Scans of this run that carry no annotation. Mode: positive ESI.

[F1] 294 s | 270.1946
# mass RA
270.1924 1.00
211.1442 0.79
253.1659 0.18
183.1493 0.07
210.1599 0.04
111.0557 0.04
86.0970 0.03
139.0502 0.03
60.0565 0.02

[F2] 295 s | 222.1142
# mass RA
222.1102 1.00
204.1020 0.25
136.0757 0.18
87.0450 0.10
178.0865 0.07
176.1188 0.05
84.0816 0.05
70.0660 0.05
176.1060 0.02
86.0972 0.02
148.0758 0.02
194.1174 0.02
162.0922 0.02
116.0713 0.02

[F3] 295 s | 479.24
# mass RA
240.1230 1.00
222.1126 0.29
138.0551 0.28
126.0551 0.26
168.0653 0.13
276.1073 0.11
186.0762 0.10
299.1028 0.08
144.0661 0.03
84.0451 0.02

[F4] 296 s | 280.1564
# mass RA
280.1543 1.00
262.1438 0.38
162.0914 0.29
180.1019 0.21
95.0498 0.18
152.0707 0.16
244.1331 0.14
150.0916 0.07
168.1020 0.06
216.1378 0.06
234.1490 0.06
209.1045 0.04
136.1122 0.03
192.1014 0.02

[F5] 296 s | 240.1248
# mass RA
222.1125 1.00
240.1230 0.73
71.0501 0.18
170.0813 0.13
180.1019 0.13
162.0914 0.08
204.1022 0.05
152.0706 0.04
70.0661 0.03
212.1282 0.02
136.0756 0.02

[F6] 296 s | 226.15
# mass RA
208.1333 1.00
70.0661 0.15
164.1072 0.10
156.1020 0.04
71.0501 0.03
139.0755 0.03
111.0808 0.03

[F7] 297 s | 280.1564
# mass RA
280.1544 1.00
262.1438 0.37
162.0914 0.27
180.1020 0.22
95.0498 0.18
152.0707 0.15
244.1335 0.14
150.0914 0.07
234.1490 0.05
168.1020 0.05
216.1385 0.05
209.1047 0.04
136.1122 0.03
192.1028 0.02

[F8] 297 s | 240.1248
# mass RA
222.1125 1.00
240.1230 0.92
180.1019 0.23
71.0501 0.12
162.0914 0.12
170.0812 0.09
204.1021 0.09
152.0708 0.03
194.0815 0.03
70.0661 0.02
176.1072 0.02
136.0759 0.02
194.1179 0.02

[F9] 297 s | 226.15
# mass RA
208.1332 1.00
70.0661 0.15
164.1072 0.09
111.0809 0.04
71.0500 0.03
139.0754 0.03
156.1020 0.03
88.0764 0.02

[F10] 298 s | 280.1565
# mass RA
280.1543 1.00
262.1439 0.37
162.0914 0.28
180.1019 0.20
95.0498 0.17
152.0707 0.15
244.1333 0.13
150.0916 0.07
168.1020 0.06
234.1492 0.05
216.1383 0.05
209.1050 0.04
136.1123 0.03
192.1017 0.02

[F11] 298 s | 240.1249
# mass RA
240.1229 1.00
222.1125 0.81
180.1019 0.30
162.0914 0.14
204.1021 0.09
71.0501 0.07
170.0812 0.05
176.1070 0.03
194.0815 0.02
152.0707 0.02

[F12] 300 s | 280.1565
# mass RA
280.1544 1.00
262.1438 0.35
162.0914 0.28
180.1019 0.19
95.0498 0.17
152.0707 0.17
244.1332 0.12
150.0915 0.07
168.1020 0.06
234.1491 0.05
216.1386 0.04
209.1052 0.04
136.1123 0.03
192.1020 0.02

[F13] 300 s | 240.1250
# mass RA
240.1229 1.00
222.1125 0.72
180.1019 0.32
162.0914 0.16
204.1021 0.10
71.0501 0.03
176.1071 0.03
170.0814 0.03
194.0815 0.02
194.1171 0.02

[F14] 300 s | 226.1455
# mass RA
208.1332 1.00
226.1437 0.35
70.0661 0.15
164.1071 0.10
71.0501 0.03
111.0809 0.03
139.0755 0.03
156.1021 0.03
88.0764 0.02

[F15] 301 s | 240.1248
# mass RA
240.1229 1.00
222.1124 0.67
180.1019 0.35
162.0914 0.15
204.1020 0.11
194.0818 0.03
176.1070 0.03
71.0500 0.02
170.0815 0.02
194.1173 0.02

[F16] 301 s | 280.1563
# mass RA
280.1544 1.00
262.1439 0.39
162.0914 0.27
180.1020 0.20
152.0707 0.17
95.0499 0.16
244.1334 0.13
150.0912 0.08
168.1022 0.06
216.1382 0.05
209.1055 0.04
234.1488 0.04
136.1124 0.03
192.1018 0.03

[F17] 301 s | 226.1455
# mass RA
208.1332 1.00
226.1437 0.37
70.0661 0.16
164.1072 0.10
111.0809 0.04
71.0501 0.04
139.0755 0.03
156.1020 0.03
88.0764 0.02

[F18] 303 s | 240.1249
# mass RA
240.1230 1.00
222.1126 0.62
180.1020 0.34
162.0915 0.16
204.1022 0.09
194.0815 0.03
176.1069 0.03
71.0501 0.02
170.0812 0.01

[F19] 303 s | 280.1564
# mass RA
280.1544 1.00
262.1440 0.34
162.0914 0.26
95.0498 0.19
180.1022 0.19
152.0708 0.16
244.1333 0.14
150.0917 0.08
168.1023 0.06
234.1493 0.06
128.0713 0.05
216.1383 0.05
136.1119 0.04
86.0974 0.04

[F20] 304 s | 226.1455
# mass RA
208.1333 1.00
226.1438 0.35
70.0661 0.15
164.1072 0.09
71.0500 0.03
139.0755 0.03
111.0809 0.03
156.1020 0.03
88.0765 0.02

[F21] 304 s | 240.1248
# mass RA
240.1230 1.00
222.1125 0.62
180.1020 0.35
162.0914 0.15
204.1019 0.08
194.0816 0.03
176.1072 0.03
71.0501 0.02
170.0811 0.02
136.0758 0.01
194.0667 0.01
194.1169 0.01

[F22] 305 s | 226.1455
# mass RA
208.1332 1.00
226.1437 0.36
70.0661 0.15
164.1072 0.10
71.0501 0.04
139.0755 0.03
111.0809 0.03
156.1020 0.03

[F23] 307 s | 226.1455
# mass RA
208.1333 1.00
226.1438 0.35
70.0661 0.15
164.1071 0.10
111.0809 0.04
139.0755 0.03
71.0501 0.03
156.1021 0.03
88.0765 0.02

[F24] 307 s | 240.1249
# mass RA
240.1230 1.00
222.1125 0.65
180.1020 0.33
162.0914 0.15
204.1020 0.09
194.0821 0.04
195.1230 0.04
194.0670 0.03
71.0501 0.03
176.1073 0.03
89.0602 0.02
170.0815 0.02
152.0708 0.01
136.0759 0.01

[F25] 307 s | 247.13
# mass RA
86.0972 1.00
201.1235 0.75
132.1021 0.52
70.0297 0.29
74.0246 0.17
247.1289 0.13
72.0817 0.12
155.1180 0.11
183.1127 0.06
118.0867 0.06
88.0401 0.05
74.0609 0.05
229.1180 0.03
184.0970 0.03

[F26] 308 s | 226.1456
# mass RA
208.1332 1.00
226.1437 0.35
70.0661 0.15
164.1072 0.10
111.0809 0.04
71.0501 0.04
139.0755 0.03
156.1020 0.03
88.0765 0.02

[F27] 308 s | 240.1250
# mass RA
240.1230 1.00
222.1126 0.74
180.1018 0.28
162.0912 0.15
204.1025 0.08
71.0501 0.05
194.0672 0.05
170.0812 0.05
176.1076 0.03
194.0820 0.03
70.0659 0.02
195.1230 0.02
152.0706 0.02
194.1180 0.02

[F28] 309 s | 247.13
# mass RA
86.0972 1.00
201.1234 0.80
132.1021 0.57
70.0297 0.32
74.0246 0.16
72.0817 0.13
247.1289 0.13
155.1180 0.11
183.1130 0.06
88.0400 0.05
118.0867 0.05
74.0609 0.05
229.1181 0.03
184.0971 0.03

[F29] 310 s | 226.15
# mass RA
208.1332 1.00
70.0661 0.15
164.1071 0.10
71.0501 0.04
111.0809 0.04
139.0755 0.03
156.1020 0.03

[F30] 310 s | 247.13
# mass RA
86.0972 1.00
201.1235 0.76
132.1021 0.53
70.0297 0.31
74.0246 0.15
72.0817 0.13
247.1290 0.13
155.1180 0.10
118.0866 0.06
88.0400 0.06
74.0610 0.06
183.1131 0.05
184.0970 0.03
229.1179 0.03

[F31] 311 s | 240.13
# mass RA
222.1126 1.00
180.1019 0.32
162.0915 0.15
170.0812 0.12
71.0501 0.11
204.1019 0.11
194.0671 0.07
152.0708 0.04
176.1073 0.04
70.0660 0.04
194.0819 0.03

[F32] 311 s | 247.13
# mass RA
86.0972 1.00
201.1234 0.77
132.1021 0.52
70.0297 0.31
74.0246 0.15
72.0817 0.14
247.1289 0.13
155.1180 0.11
118.0866 0.07
88.0401 0.06
74.0610 0.05
183.1128 0.04
229.1185 0.03
184.0973 0.02

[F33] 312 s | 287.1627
# mass RA
112.1126 1.00
174.0761 0.63
287.1599 0.34
86.0973 0.29
128.0707 0.10
156.0654 0.09
70.0662 0.07
144.1024 0.06
84.0817 0.06
69.0708 0.05
84.0453 0.05
129.1022 0.02
72.0818 0.02
241.1559 0.02

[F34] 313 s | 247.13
# mass RA
86.0972 1.00
201.1235 0.78
132.1021 0.52
70.0297 0.29
72.0817 0.16
74.0246 0.14
247.1289 0.13
155.1180 0.11
118.0866 0.06
74.0610 0.06
88.0401 0.05
183.1129 0.05
229.1178 0.03
184.0970 0.03

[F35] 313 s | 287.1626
# mass RA
112.1125 1.00
174.0763 0.59
287.1599 0.34
86.0972 0.23
156.0658 0.10
128.0708 0.09
70.0661 0.07
69.0708 0.06
84.0453 0.05
84.0817 0.05
144.1023 0.04
102.0554 0.04
241.1563 0.02

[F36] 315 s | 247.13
# mass RA
86.0972 1.00
201.1234 0.77
132.1021 0.54
70.0297 0.32
72.0817 0.17
74.0246 0.16
247.1292 0.13
155.1180 0.10
118.0867 0.08
88.0400 0.06
74.0610 0.06
183.1127 0.05
184.0970 0.03
229.1180 0.03

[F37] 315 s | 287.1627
# mass RA
112.1126 1.00
174.0761 0.59
287.1604 0.42
86.0972 0.27
156.0656 0.10
128.0709 0.09
84.0817 0.06
69.0709 0.06
144.1022 0.05
84.0452 0.05
70.0661 0.05
269.1493 0.04
129.1031 0.04
241.1559 0.04

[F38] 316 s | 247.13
# mass RA
86.0972 1.00
201.1234 0.75
132.1021 0.53
70.0297 0.29
72.0817 0.18
74.0246 0.15
247.1291 0.11
155.1179 0.11
118.0866 0.09
74.0610 0.07
183.1129 0.06
88.0401 0.06
184.0970 0.03
229.1182 0.03

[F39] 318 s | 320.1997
# mass RA
110.0969 1.00
303.1703 0.87
84.0816 0.76
320.1966 0.51
173.1286 0.42
127.1232 0.34
155.1179 0.25
58.0663 0.12
277.1560 0.10
70.0661 0.10
275.1385 0.07
192.1024 0.07
82.0658 0.04
86.0972 0.03

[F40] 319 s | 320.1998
# mass RA
110.0969 1.00
303.1704 0.97
84.0816 0.74
320.1971 0.58
173.1287 0.56
127.1233 0.38
155.1180 0.28
58.0662 0.14
70.0661 0.13
275.1395 0.08
277.1549 0.08
156.1024 0.07
130.0867 0.06
192.1013 0.05

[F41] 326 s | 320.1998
# mass RA
110.0969 1.00
303.1702 0.92
84.0816 0.70
320.1968 0.61
173.1286 0.56
127.1233 0.30
155.1179 0.26
58.0662 0.11
70.0661 0.11
277.1539 0.08
275.1395 0.06
86.0971 0.06
219.0764 0.06
82.0658 0.06

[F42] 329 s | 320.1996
# mass RA
110.0969 1.00
303.1703 0.90
84.0816 0.73
320.1967 0.58
173.1286 0.45
127.1233 0.32
155.1179 0.29
58.0662 0.13
70.0661 0.12
277.1547 0.07
275.1377 0.06
82.0660 0.06
192.1022 0.06
302.1859 0.05

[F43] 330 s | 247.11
# mass RA
201.1024 1.00
247.1078 0.69
158.0602 0.21
102.0556 0.09
130.0654 0.06
160.0759 0.06
175.0868 0.06
70.0661 0.04
114.0555 0.03
204.0657 0.03
86.0972 0.03

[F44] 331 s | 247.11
# mass RA
201.1024 1.00
247.1078 0.63
158.0601 0.21
102.0556 0.08
160.0758 0.06
175.0869 0.05
130.0653 0.05
114.0554 0.03
70.0661 0.03
204.0655 0.03

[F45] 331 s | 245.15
# mass RA
86.0972 1.00
171.0765 0.18
132.0657 0.13
189.0870 0.11
102.0557 0.04
245.1495 0.04
143.0817 0.04
86.0609 0.03
227.1392 0.03
98.0972 0.02

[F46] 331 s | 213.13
# mass RA
177.1024 1.00
195.1130 0.76
135.0918 0.55
149.1075 0.23
123.0920 0.16
151.0867 0.08
165.1023 0.07
147.0917 0.05
61.0294 0.05
159.0916 0.04
195.1560 0.03

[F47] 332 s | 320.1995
# mass RA
110.0969 1.00
303.1703 0.92
84.0816 0.74
320.1967 0.60
173.1286 0.44
127.1233 0.34
155.1180 0.27
58.0662 0.15
70.0661 0.10
275.1396 0.08
277.1550 0.07
82.0659 0.06
156.1017 0.05
302.1860 0.04

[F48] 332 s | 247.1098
# mass RA
201.1023 1.00
247.1077 0.66
158.0601 0.22
102.0555 0.08
160.0758 0.05
130.0653 0.05
175.0867 0.05
114.0554 0.03
70.0661 0.03
204.0655 0.03

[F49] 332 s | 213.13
# mass RA
177.1023 1.00
195.1129 0.80
135.0918 0.56
149.1075 0.23
123.0920 0.16
165.1024 0.08
151.0867 0.08
147.0918 0.06
159.0918 0.04
61.0294 0.04
195.1551 0.02

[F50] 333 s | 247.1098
# mass RA
201.1023 1.00
247.1077 0.67
158.0601 0.21
102.0555 0.07
160.0758 0.06
175.0867 0.06
130.0652 0.05
114.0553 0.03
70.0661 0.03
204.0656 0.03

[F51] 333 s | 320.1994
# mass RA
110.0969 1.00
303.1701 0.90
84.0816 0.72
320.1966 0.62
173.1287 0.40
127.1232 0.35
155.1180 0.27
58.0662 0.13
70.0661 0.09
277.1547 0.09
275.1389 0.09
156.1018 0.07
82.0658 0.07
192.1021 0.05

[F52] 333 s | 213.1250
# mass RA
213.1233 1.00
177.1023 0.45
195.1129 0.33
135.0918 0.25
149.1075 0.10
123.0920 0.07
165.1024 0.04
151.0866 0.03
147.0916 0.03
61.0294 0.02
159.0916 0.02

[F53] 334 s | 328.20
# mass RA
154.0863 1.00
175.1190 0.79
328.1978 0.78
126.0916 0.55
84.0815 0.13
114.1029 0.12
70.0661 0.07
116.0710 0.05
269.1492 0.03
129.1026 0.03
86.0972 0.03
163.0251 0.02

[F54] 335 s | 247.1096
# mass RA
201.1023 1.00
247.1077 0.69
158.0601 0.21
102.0555 0.08
160.0757 0.06
175.0867 0.05
130.0653 0.05
114.0555 0.03
70.0661 0.03
204.0659 0.02

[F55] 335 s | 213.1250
# mass RA
213.1234 1.00
177.1024 0.44
195.1130 0.34
135.0919 0.25
149.1075 0.10
123.0920 0.07
151.0868 0.04
165.1026 0.03
147.0918 0.02
159.0919 0.02
61.0294 0.02

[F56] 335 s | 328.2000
# mass RA
154.0863 1.00
175.1191 0.91
328.1979 0.90
126.0916 0.58
84.0816 0.18
114.1030 0.11
70.0661 0.11
86.0972 0.07
269.1491 0.04
129.1022 0.03
116.0712 0.03
162.0216 0.02
185.1030 0.02
268.1296 0.02

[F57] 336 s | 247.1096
# mass RA
201.1023 1.00
247.1077 0.69
158.0601 0.19
102.0556 0.08
160.0757 0.06
130.0652 0.05
175.0865 0.05
114.0555 0.03
70.0661 0.03
204.0656 0.03

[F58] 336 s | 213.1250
# mass RA
213.1234 1.00
177.1023 0.45
195.1129 0.34
135.0918 0.26
149.1075 0.10
123.0920 0.07
151.0867 0.04
165.1024 0.03
147.0918 0.02
159.0918 0.02
61.0294 0.02

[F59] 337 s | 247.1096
# mass RA
201.1023 1.00
247.1077 0.67
158.0601 0.20
102.0555 0.08
175.0867 0.06
160.0758 0.06
130.0654 0.05
114.0554 0.03
70.0661 0.03
204.0654 0.02

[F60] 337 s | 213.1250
# mass RA
213.1234 1.00
177.1023 0.43
195.1129 0.33
135.0918 0.25
149.1075 0.10
123.0920 0.08
151.0867 0.03
165.1024 0.03
147.0916 0.02
61.0294 0.02
159.0919 0.02

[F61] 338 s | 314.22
# mass RA
314.2185 1.00
255.1703 0.38
297.1918 0.18
70.0661 0.12
96.0815 0.10
141.1022 0.10
227.1391 0.09
183.1238 0.08
98.0971 0.07
157.1453 0.07
201.1351 0.07
84.0816 0.04
116.0711 0.04
195.0878 0.02

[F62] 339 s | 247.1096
# mass RA
201.1023 1.00
247.1077 0.71
158.0600 0.21
102.0556 0.09
160.0757 0.05
175.0865 0.05
130.0652 0.05
114.0554 0.03
70.0661 0.03
204.0653 0.03

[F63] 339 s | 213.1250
# mass RA
213.1233 1.00
177.1023 0.42
195.1129 0.33
135.0918 0.24
149.1074 0.10
123.0919 0.07
151.0866 0.03
165.1024 0.03
147.0919 0.03
61.0294 0.02
159.0917 0.02

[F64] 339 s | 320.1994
# mass RA
110.0969 1.00
303.1703 0.88
84.0816 0.74
320.1965 0.58
173.1285 0.43
127.1233 0.33
155.1178 0.26
58.0662 0.14
70.0661 0.12
277.1544 0.08
275.1391 0.08
82.0660 0.06
156.1021 0.06
120.0809 0.05

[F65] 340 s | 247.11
# mass RA
201.1024 1.00
247.1078 0.72
158.0602 0.20
102.0555 0.10
130.0653 0.07
160.0758 0.06
175.0867 0.06
70.0661 0.04
204.0658 0.04
114.0553 0.03
203.1175 0.02

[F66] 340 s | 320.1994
# mass RA
110.0969 1.00
303.1703 0.88
84.0816 0.66
320.1967 0.60
173.1286 0.38
127.1233 0.34
155.1180 0.25
58.0661 0.14
70.0661 0.12
275.1391 0.08
277.1549 0.08
82.0660 0.07
192.1021 0.06
86.0972 0.03

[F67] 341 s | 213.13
# mass RA
177.1023 1.00
195.1130 0.81
135.0919 0.54
149.1075 0.23
123.0920 0.16
165.1021 0.08
151.0866 0.08
195.1573 0.04
147.0918 0.04
159.0915 0.04
61.0293 0.03
72.0816 0.02
84.0815 0.02

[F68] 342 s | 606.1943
# mass RA
176.0568 1.00
194.0675 0.39
320.0985 0.13
338.1092 0.05
266.0880 0.04
127.0398 0.03

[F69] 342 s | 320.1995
# mass RA
110.0969 1.00
303.1704 0.90
84.0816 0.72
320.1971 0.61
173.1288 0.47
127.1232 0.35
155.1178 0.32
70.0661 0.18
58.0662 0.15
275.1400 0.05
129.1025 0.04
86.0970 0.04
176.0570 0.04
84.0451 0.04

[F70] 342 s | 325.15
# mass RA
162.0220 1.00
164.0376 0.26
166.0612 0.17
283.0418 0.07
122.0274 0.07
237.0362 0.06
116.0169 0.06
146.0271 0.05
153.9993 0.05
177.9992 0.05
279.0469 0.04
120.9957 0.03
74.0068 0.03
180.0767 0.03

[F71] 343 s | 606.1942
# mass RA
176.0569 1.00
194.0675 0.41
320.0989 0.15
338.1094 0.04
266.0883 0.04
127.0393 0.03

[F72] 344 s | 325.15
# mass RA
162.0220 1.00
166.0613 0.26
164.0377 0.25
237.0365 0.06
283.0421 0.06
122.0274 0.06
116.0169 0.06
146.0270 0.05
177.9993 0.04
153.9992 0.04
120.9959 0.04
74.0068 0.03
279.0470 0.03
325.1516 0.03

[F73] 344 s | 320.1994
# mass RA
303.1699 1.00
110.0969 0.90
84.0816 0.89
320.1974 0.61
173.1284 0.45
176.0565 0.35
127.1229 0.33
70.0662 0.23
155.1181 0.21
58.0662 0.10
86.0971 0.08
120.0808 0.07
275.1390 0.06
129.1022 0.06

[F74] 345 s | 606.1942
# mass RA
176.0569 1.00
194.0675 0.40
320.0990 0.14
338.1103 0.04
266.0880 0.04
127.0392 0.03
236.0783 0.02

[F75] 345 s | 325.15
# mass RA
162.0220 1.00
166.0613 0.40
164.0377 0.28
237.0363 0.08
122.0273 0.07
283.0418 0.07
116.0168 0.06
177.9992 0.06
153.9995 0.05
325.1503 0.05
146.0273 0.05
120.9960 0.05
74.0068 0.04
279.0461 0.04

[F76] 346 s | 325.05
# mass RA
162.0220 1.00
166.0613 0.53
164.0376 0.25
237.0363 0.07
283.0424 0.06
177.9992 0.06
116.0171 0.06
122.0274 0.05
153.9994 0.05
146.0269 0.04
279.0467 0.04
74.0068 0.03
120.9957 0.03
84.0815 0.02

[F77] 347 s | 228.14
# mass RA
211.1077 1.00
141.1023 0.65
169.0972 0.19
210.1126 0.14
192.1020 0.06
85.0404 0.04
113.1076 0.03
192.1385 0.02

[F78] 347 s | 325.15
# mass RA
162.0220 1.00
166.0612 0.61
164.0377 0.25
237.0370 0.07
283.0416 0.07
325.1485 0.06
122.0271 0.06
153.9990 0.05
146.0274 0.05
116.0170 0.05
120.9956 0.05
177.9993 0.04
279.0474 0.03
180.0771 0.03

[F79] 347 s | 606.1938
# mass RA
176.0568 1.00
194.0674 0.39
320.0989 0.14
338.1089 0.05
266.0883 0.04
127.0392 0.03
236.0775 0.02

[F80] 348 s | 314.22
# mass RA
314.2186 1.00
255.1703 0.44
297.1923 0.17
183.1244 0.12
141.1024 0.12
96.0814 0.12
227.1396 0.11
70.0661 0.10
157.1449 0.10
201.1348 0.08
98.0970 0.07
176.0567 0.05
112.0875 0.04
158.1181 0.03

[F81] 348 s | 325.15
# mass RA
166.0613 1.00
162.0220 0.88
164.0378 0.22
325.1503 0.08
283.0427 0.07
122.0274 0.06
116.0170 0.05
146.0277 0.05
237.0370 0.04
153.9992 0.04
70.0661 0.04
177.9991 0.04
84.0817 0.04
279.0458 0.03

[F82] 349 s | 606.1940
# mass RA
176.0568 1.00
194.0674 0.38
320.0990 0.13
338.1093 0.05
266.0884 0.04
127.0394 0.03
236.0776 0.02

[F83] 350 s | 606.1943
# mass RA
176.0568 1.00
194.0674 0.38
320.0990 0.13
338.1090 0.05
266.0886 0.05
127.0391 0.03

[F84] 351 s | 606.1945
# mass RA
176.0569 1.00
194.0675 0.36
320.0988 0.12
338.1102 0.05
266.0887 0.03

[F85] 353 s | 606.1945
# mass RA
176.0568 1.00
194.0674 0.45
320.0978 0.15
338.1107 0.03
127.0400 0.02

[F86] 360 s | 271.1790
# mass RA
271.1764 1.00
70.0661 0.15
228.1708 0.13
112.0874 0.11
225.1710 0.09
57.0710 0.07
103.0759 0.05
254.1497 0.05
71.0864 0.04
158.0925 0.04
69.0708 0.03
117.0914 0.03
83.0864 0.02
85.1019 0.02

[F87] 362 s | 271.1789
# mass RA
271.1765 1.00
70.0661 0.17
228.1707 0.12
112.0874 0.11
57.0710 0.10
103.0759 0.08
225.1711 0.06
71.0865 0.06
254.1503 0.05
117.0915 0.04
69.0709 0.04
83.0863 0.04
158.0925 0.03
85.1021 0.03

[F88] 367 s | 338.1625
# mass RA
338.1596 1.00
320.1494 0.40
220.0968 0.29
210.0766 0.22
95.0499 0.20
238.1074 0.16
302.1379 0.14
70.0660 0.08
208.0972 0.08
84.0815 0.06
174.0912 0.06
308.0793 0.06
274.1434 0.05
129.1024 0.05

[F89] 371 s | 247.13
# mass RA
118.0866 1.00
72.0817 0.99
102.0555 0.37
60.0454 0.34
130.0501 0.22
86.0973 0.09
144.0278 0.07
183.1129 0.06
141.1027 0.05
205.1188 0.05
187.1081 0.04
84.0816 0.04
132.0810 0.03
87.1006 0.03

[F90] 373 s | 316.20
# mass RA
203.1141 1.00
316.1981 0.47
116.0710 0.22
271.1767 0.16
70.0661 0.14
86.0972 0.13
84.0816 0.10
257.1499 0.08
175.1191 0.07
185.1037 0.05
211.1443 0.05
84.0453 0.03
72.0817 0.03
187.1083 0.03

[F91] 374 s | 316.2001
# mass RA
203.1142 1.00
116.0710 0.48
316.1981 0.42
70.0660 0.19
86.0973 0.19
271.1759 0.17
187.1087 0.09
257.1497 0.09
84.0817 0.08
132.1022 0.06
183.0766 0.05
175.1194 0.03
185.1045 0.03
129.1028 0.03

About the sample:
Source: Streptomyces coelicolor
Acquired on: Diones UltiMate 3000
Preparation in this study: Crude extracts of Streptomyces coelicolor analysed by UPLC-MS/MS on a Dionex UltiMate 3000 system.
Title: Streptomyces data August 2019
